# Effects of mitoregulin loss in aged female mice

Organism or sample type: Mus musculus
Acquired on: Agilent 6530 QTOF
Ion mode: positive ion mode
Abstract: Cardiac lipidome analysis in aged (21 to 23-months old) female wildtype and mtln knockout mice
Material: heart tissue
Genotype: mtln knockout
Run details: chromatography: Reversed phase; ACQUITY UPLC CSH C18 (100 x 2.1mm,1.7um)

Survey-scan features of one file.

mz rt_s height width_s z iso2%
960.112 256 2.6e3 9 2 -
646.166 256 2.1e3 14 2 -
444.370 256 2.0e3 6 - -
512.081 256 1.9e3 43 - -
850.544 257 6.6e3 11 2 -
567.365 257 3.7e3 10 3 -
646.423 257 3.4e3 25 2 -
389.261 258 8.3e3 5 1 -
331.160 258 3.0e3 11 - -
225.208 258 2.7e3 11 - -
480.812 258 2.4e3 10 - -
681.766 258 2.4e3 16 3 -
546.354 258 2.2e3 4 - -
861.889 258 1.9e3 26 - -
435.308 259 5.4e3 6 - -
261.132 259 3.7e3 14 - -
482.425 259 1.8e3 6 - -
455.334 259 1.4e4 7 1 -
454.425 259 4.3e3 5 - -
450.378 259 3.5e3 6 - -
303.129 259 3.2e3 11 - -
317.144 260 4.8e3 11 1 -
414.272 260 3.7e3 10 - -
187.059 260 1.7e3 9 - -
322.310 261 8.0e3 6 1 -
421.195 261 4.5e3 5 1 -
714.484 261 1.8e3 4 - -
656.433 262 1.6e4 4 1 21
586.358 262 1.3e4 4 1 21
670.449 262 7.6e3 4 1 -
569.332 262 4.5e3 4 - -
642.422 262 2.0e3 4 - -
636.499 262 1.8e3 3 - -
502.317 263 1.3e4 16 1 -
284.295 263 1.3e4 5 1 -
558.406 263 1.2e4 4 1 -
544.391 263 1.1e4 4 1 -
516.334 263 4.6e3 30 - -
595.504 263 4.4e3 4 1 -
635.486 263 3.5e3 6 - -
